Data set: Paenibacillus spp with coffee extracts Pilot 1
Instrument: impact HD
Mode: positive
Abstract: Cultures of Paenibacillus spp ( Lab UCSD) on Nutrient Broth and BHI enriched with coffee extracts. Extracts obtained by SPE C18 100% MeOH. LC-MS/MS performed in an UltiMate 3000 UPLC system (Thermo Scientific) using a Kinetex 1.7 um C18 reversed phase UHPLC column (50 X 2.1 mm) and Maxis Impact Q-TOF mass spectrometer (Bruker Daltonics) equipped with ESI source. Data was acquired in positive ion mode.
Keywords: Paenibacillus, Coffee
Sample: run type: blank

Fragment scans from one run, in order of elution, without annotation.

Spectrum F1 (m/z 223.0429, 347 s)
(208.990 100) (190.977 91) (207.009 79) (209.988 23) (196.954 16)
(191.978 11) (169.008 11) (188.998 11) (136.980 10) (214.958 8)
(162.944 7) (91.018 7) (132.982 7)

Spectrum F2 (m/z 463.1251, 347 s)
(225.023 100) (299.047 93) (223.043 53) (300.048 32) (281.035 27)
(226.023 24) (207.010 19) (301.046 17) (284.993 16) (224.044 12)
(227.017 11) (283.018 10) (266.982 9) (282.036 8)

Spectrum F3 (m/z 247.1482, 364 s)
(124.055 100) (148.058 30) (154.045 11) (120.048 9) (107.025 8)
(80.906 6) (83.020 6) (165.089 6) (70.021 5) (104.956 5)

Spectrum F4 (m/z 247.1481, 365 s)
(124.054 100) (148.058 30) (165.088 12) (107.025 10) (83.022 7)
(125.055 7) (149.064 6) (104.958 6) (120.050 6) (154.045 5)

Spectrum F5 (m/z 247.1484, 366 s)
(124.054 100) (148.058 28) (120.047 11) (165.086 10) (80.908 9)
(154.046 9) (107.022 7) (125.059 6) (184.864 5)

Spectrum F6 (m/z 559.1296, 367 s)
(559.129 100) (228.964 6) (223.043 4) (301.042 4) (128.922 3)
(284.993 2) (104.957 2) (357.053 2) (225.046 2) (299.049 2)
(286.997 2) (226.023 2) (64.935 2) (227.020 2)

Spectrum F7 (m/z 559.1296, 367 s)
(559.129 100) (301.048 3) (357.056 2) (299.049 2) (223.043 2)
(225.024 2) (224.042 2) (228.964 2) (356.059 2) (227.020 2)
(286.988 1) (268.978 1) (358.058 1) (73.004 1)

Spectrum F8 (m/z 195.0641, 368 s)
(138.035 100) (110.036 31) (195.064 27) (123.010 14) (83.021 9)
(139.039 7) (98.022 5) (109.005 4) (154.046 3)

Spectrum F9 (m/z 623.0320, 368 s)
(540.004 100) (623.031 86) (477.985 37) (558.014 35) (393.961 27)
(475.990 25) (455.982 20) (559.129 17) (413.969 16) (331.943 15)
(415.964 13) (541.005 9) (457.979 8) (228.962 8)

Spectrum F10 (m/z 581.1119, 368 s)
(541.120 100) (542.117 64) (299.046 51) (543.116 34) (136.970 34)
(344.963 29) (467.098 28) (186.970 20) (300.052 19) (210.995 19)
(104.956 17) (167.029 17) (281.037 15) (149.015 14)

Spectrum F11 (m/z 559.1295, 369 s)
(559.129 100) (357.058 6) (301.044 5) (223.043 4) (299.047 3)
(225.036 3) (284.994 3) (226.025 3) (300.049 3) (227.019 3)
(355.059 2) (286.993 2) (356.059 2) (358.057 2)

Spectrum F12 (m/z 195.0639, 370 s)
(138.035 100) (110.036 31) (195.064 25) (123.010 16) (83.020 9)
(139.040 8) (70.022 5) (109.005 4) (69.002 3)

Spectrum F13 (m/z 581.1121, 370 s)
(541.118 100) (542.119 81) (299.047 73) (543.117 47) (467.095 44)
(136.969 33) (210.997 30) (300.048 23) (149.016 22) (281.035 21)
(344.964 21) (359.045 20) (301.196 17) (544.119 17)

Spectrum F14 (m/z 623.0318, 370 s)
(540.002 100) (623.031 94) (559.128 59) (477.985 40) (558.014 36)
(475.989 26) (393.963 25) (455.981 20) (560.128 20) (415.964 17)
(413.970 16) (331.941 14) (541.005 12) (351.946 11)

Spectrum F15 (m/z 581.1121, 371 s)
(541.116 100) (542.121 67) (299.047 62) (543.116 38) (136.970 34)
(301.196 30) (467.096 28) (300.048 21) (210.997 20) (281.034 19)
(149.016 18) (544.120 17) (468.097 15) (344.963 13)

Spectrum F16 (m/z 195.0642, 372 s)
(138.036 100) (110.036 32) (195.064 24) (123.010 19) (139.039 5)
(83.022 5) (154.044 4) (98.023 4) (109.004 4)

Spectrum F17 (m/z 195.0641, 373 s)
(138.036 100) (195.063 33) (110.037 21) (123.010 17) (109.005 5)
(83.021 5) (139.037 4)

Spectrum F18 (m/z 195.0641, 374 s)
(138.035 100) (110.036 25) (195.063 19) (123.009 14) (83.022 7)
(109.002 6) (139.039 3)

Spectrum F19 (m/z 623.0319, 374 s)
(540.003 100) (623.031 80) (558.013 41) (477.985 38) (393.961 26)
(475.989 22) (455.983 21) (415.965 17) (413.968 17) (331.942 14)
(541.006 11) (228.962 9) (289.927 9) (351.947 7)

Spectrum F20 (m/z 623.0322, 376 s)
(540.003 100) (623.031 81) (477.984 41) (558.017 29) (475.989 27)
(393.962 26) (455.982 25) (413.969 14) (331.942 13) (415.965 13)
(351.950 12) (289.927 9) (541.004 8) (329.946 6)

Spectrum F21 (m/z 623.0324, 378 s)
(540.003 100) (623.031 75) (477.984 41) (558.013 33) (393.962 24)
(475.987 24) (455.981 21) (331.941 15) (413.968 15) (415.966 14)
(351.949 13) (228.962 10) (541.007 8) (289.927 8)

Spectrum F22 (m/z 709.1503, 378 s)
(709.151 100) (228.964 14) (537.482 4) (707.178 3) (559.133 3)
(357.055 2) (392.982 2) (214.945 2) (538.485 2) (195.066 2)
(184.868 1) (104.955 1) (188.947 1) (560.138 1)

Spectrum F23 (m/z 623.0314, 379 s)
(540.003 100) (623.032 86) (477.983 40) (558.013 32) (475.987 26)
(393.963 24) (455.983 22) (413.970 14) (331.942 13) (415.966 13)
(228.963 10) (541.010 9) (351.949 9) (289.927 9)

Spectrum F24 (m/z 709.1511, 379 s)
(709.150 100) (228.962 10) (537.482 4) (214.945 2) (184.862 2)
(104.955 2) (538.486 2) (299.043 2) (176.039 1) (355.063 1)
(560.124 1) (323.148 1) (707.168 1) (356.056 1)

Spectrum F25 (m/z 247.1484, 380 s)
(124.054 100) (148.058 30) (165.087 15) (120.047 10) (107.025 7)
(149.058 7) (83.019 6) (184.862 5) (80.908 5) (125.056 5)

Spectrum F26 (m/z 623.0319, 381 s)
(540.003 100) (623.031 69) (477.984 39) (558.015 32) (475.988 23)
(393.962 23) (455.980 20) (415.965 15) (413.970 14) (331.941 14)
(541.007 11) (351.950 10) (228.962 9) (289.927 7)

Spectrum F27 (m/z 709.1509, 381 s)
(709.151 100) (228.963 11) (705.512 5) (214.947 5) (537.480 5)
(104.959 3) (268.984 3) (707.166 2) (184.864 2) (254.964 2)
(707.512 2) (186.972 2) (392.984 2) (188.943 2)

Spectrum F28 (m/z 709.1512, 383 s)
(709.150 100) (228.963 38) (705.512 15) (537.489 13) (706.518 11)
(706.472 9) (186.972 8) (670.453 7) (707.484 6) (346.783 6)
(128.923 6) (229.967 5) (392.983 5) (181.058 5)

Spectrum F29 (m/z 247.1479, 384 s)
(124.054 100) (148.058 34) (107.025 12) (165.087 10) (104.956 5)
(120.045 4) (82.904 4) (154.044 4)

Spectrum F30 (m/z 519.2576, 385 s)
(519.258 100) (184.863 11) (517.472 10) (123.084 9) (444.377 6)
(186.972 5) (446.391 4) (128.922 3) (228.963 3) (104.955 3)
(445.377 3)

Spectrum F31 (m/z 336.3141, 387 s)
(104.956 100) (186.971 31) (184.864 12) (172.953 9) (90.939 8)
(105.959 5) (83.045 5) (95.048 4) (69.027 4) (93.031 4)
(111.046 3)

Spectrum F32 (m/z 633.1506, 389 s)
(633.150 100) (357.056 5) (223.043 2) (299.046 2) (356.059 2)
(225.023 2) (301.045 2) (355.059 2) (284.993 2) (300.050 2)
(286.993 2) (358.057 1) (285.993 1) (361.017 1)

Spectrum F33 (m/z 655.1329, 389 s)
(467.099 100) (541.119 85) (210.996 57) (468.095 46) (542.119 45)
(285.020 38) (469.092 30) (543.123 28) (615.140 25) (136.971 18)
(616.141 13) (184.861 13) (655.129 12) (355.056 12)

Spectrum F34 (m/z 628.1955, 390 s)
(355.058 100) (223.043 55) (284.995 50) (299.047 50) (356.059 40)
(225.023 35) (359.018 29) (357.057 24) (300.048 18) (371.091 17)
(281.035 17) (285.994 16) (266.982 13) (301.046 12)

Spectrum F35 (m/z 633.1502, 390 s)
(633.150 100) (357.057 5) (223.043 3) (355.059 3) (299.048 3)
(356.060 3) (225.037 2) (301.046 2) (286.992 2) (358.056 2)
(284.994 2) (300.048 2) (361.017 2) (224.044 2)

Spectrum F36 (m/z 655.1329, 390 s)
(467.097 100) (541.118 80) (210.997 58) (542.117 37) (468.098 36)
(285.022 32) (543.116 31) (469.094 30) (136.969 25) (655.132 22)
(615.143 21) (616.136 19) (299.047 12) (544.113 12)

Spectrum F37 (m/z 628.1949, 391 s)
(355.059 100) (299.048 59) (223.043 53) (284.994 50) (356.059 40)
(225.023 33) (359.018 31) (357.057 22) (300.048 19) (371.091 17)
(281.036 16) (285.994 13) (224.044 13) (266.982 12)

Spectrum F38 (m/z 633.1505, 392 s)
(633.149 100) (357.057 7) (223.043 4) (356.060 4) (355.060 3)
(301.045 3) (299.048 3) (286.992 3) (284.996 3) (300.047 2)
(285.994 2) (225.028 2) (361.014 2) (358.057 2)

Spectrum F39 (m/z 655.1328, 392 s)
(467.096 100) (541.120 71) (210.998 59) (468.097 50) (542.119 41)
(543.115 29) (285.022 27) (469.094 26) (615.139 22) (136.970 20)
(655.131 19) (616.142 14) (617.139 12) (359.045 9)

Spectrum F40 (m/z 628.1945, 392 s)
(355.059 100) (223.043 58) (299.047 55) (284.994 51) (356.059 39)
(225.023 34) (359.018 27) (357.057 22) (300.048 19) (371.090 15)
(281.035 14) (224.044 13) (266.982 12) (285.994 11)

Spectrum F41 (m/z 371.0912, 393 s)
(284.993 100) (299.047 46) (266.982 43) (268.962 39) (285.994 25)
(73.005 20) (283.014 16) (281.035 13) (300.047 13) (286.994 13)
(303.007 12) (167.029 10) (267.982 10) (269.964 10)

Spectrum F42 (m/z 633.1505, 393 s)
(633.150 100) (357.057 8) (356.060 4) (301.046 4) (299.046 4)
(355.058 4) (284.994 3) (223.043 3) (286.992 3) (225.027 2)
(300.049 2) (358.057 2) (285.995 2) (361.015 2)

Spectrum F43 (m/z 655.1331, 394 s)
(467.096 100) (541.118 74) (210.998 62) (542.119 49) (468.097 45)
(543.116 29) (469.097 26) (285.023 23) (615.141 23) (616.140 15)
(136.969 14) (617.137 14) (655.134 14) (355.059 11)

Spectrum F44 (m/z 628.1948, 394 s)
(355.059 100) (223.043 59) (299.048 58) (284.994 50) (356.059 43)
(225.023 37) (359.018 31) (357.058 21) (300.048 18) (281.036 17)
(266.982 16) (285.995 15) (371.091 14) (224.044 13)

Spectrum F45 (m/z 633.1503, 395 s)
(633.149 100) (357.057 8) (301.045 6) (329.230 6) (223.043 4)
(355.060 4) (299.046 4) (356.058 4) (284.995 4) (225.024 3)
(286.991 3) (300.048 3) (285.995 3) (358.058 3)

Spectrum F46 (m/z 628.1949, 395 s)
(355.058 100) (299.047 83) (223.043 55) (284.994 52) (356.060 48)
(225.022 42) (359.017 32) (357.057 21) (285.994 20) (300.048 19)
(266.982 18) (224.044 15) (281.036 14) (73.005 12)

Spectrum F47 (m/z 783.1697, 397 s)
(783.171 100) (356.060 2) (299.046 2) (329.232 2) (228.962 1)
(184.866 1) (633.147 1) (355.062 1) (223.042 1) (357.056 1)
(301.051 1) (360.015 1) (300.049 1) (186.967 1)

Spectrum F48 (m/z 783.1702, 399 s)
(783.169 100) (357.059 2) (228.962 2) (184.862 2) (301.047 2)
(356.060 2) (633.151 2) (519.253 1) (300.049 1) (214.945 1)
(634.148 1) (635.141 1) (366.822 1) (308.871 1)

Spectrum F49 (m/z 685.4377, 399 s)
(685.437 100) (519.257 15) (186.972 3) (228.960 3) (683.443 3)
(520.255 3) (184.866 3) (185.863 1) (268.979 1) (284.796 1)
(665.945 1) (666.458 1) (104.960 1) (346.778 1)

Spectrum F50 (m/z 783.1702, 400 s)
(783.172 100) (413.264 3) (184.863 2) (355.059 2) (393.287 1)
(356.057 1) (357.061 1) (346.777 1) (266.887 1) (348.888 1)
(244.933 1) (781.511 1) (299.046 1) (324.843 1)

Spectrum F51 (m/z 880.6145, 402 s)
(880.612 100) (413.257 4) (641.438 4) (525.341 3) (612.924 3)
(228.963 3) (467.300 3) (380.239 2) (496.320 2) (184.861 2)
(795.553 2) (877.836 2) (99.042 2) (525.845 2)

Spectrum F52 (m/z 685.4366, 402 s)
(685.438 100) (519.256 10) (520.269 4) (184.863 3) (346.774 2)
(683.444 2) (185.865 1) (284.798 1) (666.194 1) (413.255 1)
(266.876 1) (348.884 1) (300.043 1)

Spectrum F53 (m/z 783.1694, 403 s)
(783.171 100) (413.259 9) (393.289 8) (394.294 7) (254.964 4)
(184.867 4) (781.447 4) (780.028 3) (284.802 3) (424.764 3)

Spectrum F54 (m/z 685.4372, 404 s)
(685.437 100) (519.257 8) (184.863 3) (520.265 3) (186.969 3)
(666.205 2) (228.962 2) (346.777 1) (104.957 1) (242.830 1)
(521.259 1) (683.445 1) (681.717 1)

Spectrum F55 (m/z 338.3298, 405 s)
(135.086 100) (97.064 86) (83.045 84) (95.048 81) (121.068 79)
(149.103 62) (107.050 58) (100.039 54) (111.045 53) (93.032 49)
(97.027 47) (338.329 47) (104.957 44) (81.030 44)

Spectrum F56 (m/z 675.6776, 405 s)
(338.330 100) (321.302 31) (339.333 27) (303.291 19) (135.086 10)
(322.305 9) (149.105 8) (114.057 7) (163.121 6) (142.092 6)
(109.066 6) (121.068 6) (111.082 5) (128.075 5)

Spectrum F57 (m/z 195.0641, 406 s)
(138.035 100) (110.036 24) (195.063 22) (123.010 19) (98.023 5)
(139.039 4) (69.003 4) (154.045 3)

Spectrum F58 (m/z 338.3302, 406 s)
(83.045 100) (97.064 93) (95.048 76) (121.068 74) (135.085 72)
(107.051 57) (81.029 54) (69.027 52) (97.028 52) (149.103 51)
(100.039 47) (114.057 47) (93.032 47) (111.046 42)

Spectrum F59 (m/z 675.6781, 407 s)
(338.330 100) (321.302 35) (339.335 28) (303.290 22) (322.305 12)
(109.066 9) (97.064 9) (135.086 8) (128.076 7) (212.179 7)
(125.063 6) (149.104 6) (100.038 6) (95.047 6)

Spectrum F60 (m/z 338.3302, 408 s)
(135.085 100) (97.064 99) (149.103 94) (121.067 93) (83.046 91)
(95.048 86) (107.050 77) (104.957 67) (93.032 65) (114.057 63)
(97.028 61) (100.038 56) (338.329 52) (81.029 50)

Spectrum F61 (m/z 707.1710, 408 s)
(707.171 100) (357.057 3) (355.060 2) (356.060 2) (299.047 2)
(360.020 1) (284.996 1) (361.017 1) (223.044 1) (301.046 1)
(359.016 1) (225.039 1) (300.046 1) (358.057 1)

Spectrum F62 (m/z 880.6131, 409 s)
(880.614 100) (709.167 4) (707.175 4) (467.303 4) (730.151 3)
(496.321 3) (708.171 3) (751.137 3) (467.096 3) (583.398 3)
(729.163 3) (525.344 3) (117.057 2) (841.827 2)

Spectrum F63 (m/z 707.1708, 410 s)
(707.170 100) (357.058 3) (355.058 3) (299.049 2) (356.060 2)
(361.016 2) (301.044 2) (223.042 2) (360.018 1) (284.993 1)
(300.050 1) (225.024 1) (359.017 1) (286.992 1)

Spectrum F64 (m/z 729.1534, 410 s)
(467.096 100) (541.118 80) (285.022 59) (468.098 49) (542.118 45)
(685.437 35) (469.095 29) (543.117 28) (686.440 24) (210.997 15)
(286.022 14) (359.045 12) (470.094 10) (544.114 8)

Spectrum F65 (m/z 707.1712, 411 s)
(707.170 100) (357.058 4) (355.058 3) (356.058 2) (299.048 2)
(301.046 2) (361.017 2) (284.994 2) (223.043 2) (359.019 1)
(300.047 1) (360.017 1) (225.024 1) (286.992 1)

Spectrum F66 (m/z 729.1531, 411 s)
(467.096 100) (541.118 80) (285.022 57) (468.097 49) (542.119 46)
(469.094 30) (543.117 27) (685.437 18) (210.997 16) (286.023 12)
(359.046 12) (686.441 11) (470.094 10) (544.116 9)

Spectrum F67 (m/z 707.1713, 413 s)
(707.170 100) (357.057 4) (355.059 3) (356.060 2) (299.047 2)
(361.016 2) (301.046 2) (284.995 2) (223.042 2) (359.018 1)
(300.049 1) (225.026 1) (286.992 1) (360.018 1)

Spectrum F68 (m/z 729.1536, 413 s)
(467.096 100) (541.118 79) (285.023 54) (468.097 47) (542.118 42)
(469.096 29) (543.117 28) (685.438 16) (286.023 13) (210.997 13)
(359.046 11) (544.118 9) (470.095 9) (686.440 8)

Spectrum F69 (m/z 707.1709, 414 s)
(707.170 100) (357.057 4) (355.058 3) (299.048 2) (356.060 2)
(223.043 2) (301.047 2) (284.995 2) (361.017 1) (300.048 1)
(360.020 1) (359.018 1) (286.993 1) (225.035 1)

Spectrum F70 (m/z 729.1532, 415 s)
(467.097 100) (541.118 75) (285.023 56) (468.098 47) (542.119 40)
(685.436 31) (469.096 31) (543.118 28) (686.441 17) (210.997 14)
(286.023 12) (359.047 10) (470.096 10) (544.117 9)

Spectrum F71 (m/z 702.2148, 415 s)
(355.058 100) (299.048 63) (359.018 50) (223.043 45) (284.994 42)
(356.060 37) (357.057 26) (225.023 21) (429.083 19) (300.048 17)
(360.018 17) (371.091 16) (341.006 14) (281.034 13)

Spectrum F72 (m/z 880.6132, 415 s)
(880.612 100) (541.116 3) (878.340 3) (554.369 2) (877.598 2)
(878.610 2) (707.175 2) (496.320 2) (786.548 2) (878.099 2)
(565.080 2) (708.170 2) (729.144 2) (469.087 2)

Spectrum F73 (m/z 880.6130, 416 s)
(880.612 100) (878.090 3) (878.600 2) (877.589 2) (877.834 2)
(728.498 2) (380.235 2) (543.095 2) (438.288 2) (639.106 2)
(273.170 2) (787.046 2) (640.097 2) (861.162 2)

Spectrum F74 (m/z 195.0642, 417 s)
(138.035 100) (195.064 30) (110.036 21) (123.009 15) (109.003 6)
(83.021 4)

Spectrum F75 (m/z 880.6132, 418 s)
(880.613 100) (541.118 4) (467.094 3) (841.823 2) (438.279 2)
(786.537 2) (496.327 2) (878.103 2) (543.092 2) (878.353 2)
(467.305 2) (861.163 2) (877.844 2) (525.344 2)

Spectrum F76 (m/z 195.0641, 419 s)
(138.036 100) (195.063 28) (110.036 23) (123.009 19) (83.021 6)
(154.046 5) (109.006 4) (139.036 3)

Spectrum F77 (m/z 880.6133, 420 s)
(880.614 100) (878.101 3) (583.391 3) (861.164 2) (878.343 2)
(862.163 2) (554.871 2) (543.103 2) (542.114 2) (787.058 2)
(186.098 2) (565.080 2) (878.605 2) (863.158 2)

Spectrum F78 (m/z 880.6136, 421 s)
(880.612 100) (496.322 4) (878.347 3) (861.165 3) (409.261 3)
(877.847 2) (525.845 2) (438.278 2) (877.602 2) (842.066 2)
(497.328 2) (879.078 2) (867.091 2) (525.346 2)

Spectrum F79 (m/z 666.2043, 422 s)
(666.205 100) (519.262 16) (495.264 10) (266.876 8) (184.865 8)
(228.963 8) (551.329 6) (520.261 5) (525.349 5) (186.971 5)
(552.327 4) (663.430 4) (607.389 4) (409.261 4)

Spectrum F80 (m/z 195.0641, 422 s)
(138.035 100) (110.037 29) (195.063 27) (123.009 17) (83.020 9)
(109.004 5) (139.039 4)

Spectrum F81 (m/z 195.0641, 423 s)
(138.036 100) (195.063 38) (110.036 29) (123.010 16) (83.020 9)
(69.002 6) (139.040 5) (109.005 4) (98.022 3) (154.043 3)

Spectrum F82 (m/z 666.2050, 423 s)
(666.203 100) (519.260 18) (184.864 10) (551.324 8) (495.264 7)
(663.455 6) (186.972 6) (520.262 5) (467.099 5) (284.796 5)
(587.552 5) (268.986 4) (541.122 4) (409.263 4)

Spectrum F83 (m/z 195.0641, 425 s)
(138.036 100) (195.062 29) (110.036 24) (123.010 9) (83.022 5)
(109.006 4) (154.046 4) (139.033 3) (70.022 3)

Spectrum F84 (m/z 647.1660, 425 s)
(647.167 100) (357.056 10) (237.062 7) (266.875 5) (184.865 5)
(301.043 4) (239.056 4) (284.991 4) (355.055 4) (238.062 4)
(361.017 3) (299.049 3) (286.988 3) (284.798 3)

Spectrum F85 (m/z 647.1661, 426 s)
(647.166 100) (184.865 9) (357.056 7) (356.060 6) (238.059 6)
(299.047 5) (239.059 5) (237.060 5) (284.996 4) (286.992 4)
(301.044 4) (104.956 3) (355.061 3) (223.043 3)

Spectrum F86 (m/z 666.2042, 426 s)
(666.203 100) (519.259 23) (551.333 10) (225.015 9) (495.268 7)
(467.096 6) (266.875 6) (541.120 6) (268.982 6) (184.864 6)
(214.943 5) (587.548 5) (552.334 5) (254.963 4)

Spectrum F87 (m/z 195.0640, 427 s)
(138.035 100) (110.036 28) (195.065 20) (123.010 19) (83.018 8)
(98.023 4) (109.002 4) (139.036 3)

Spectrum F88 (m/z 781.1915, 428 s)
(781.191 100) (357.058 3) (355.059 3) (356.060 3) (299.047 2)
(361.015 2) (359.017 1) (373.086 1) (301.043 1) (284.994 1)
(360.021 1) (300.047 1) (371.092 1) (281.035 1)

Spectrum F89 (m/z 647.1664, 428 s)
(647.167 100) (184.864 19) (266.872 17) (104.956 14) (186.969 14)
(587.547 12) (237.058 10) (644.607 10) (357.061 9) (356.061 9)
(301.043 7) (172.955 6) (609.290 6) (71.938 6)

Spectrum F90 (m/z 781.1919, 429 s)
(781.191 100) (357.058 4) (355.059 4) (356.060 3) (299.047 2)
(359.018 1) (301.044 1) (223.044 1) (284.994 1) (300.047 1)
(361.013 1) (225.022 1) (431.079 1) (360.019 1)

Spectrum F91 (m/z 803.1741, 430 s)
(541.119 100) (467.097 71) (542.119 50) (359.046 49) (468.098 35)
(543.117 33) (469.095 18) (285.022 15) (360.047 15) (544.117 11)
(361.045 10) (615.138 7) (136.970 6) (210.998 5)
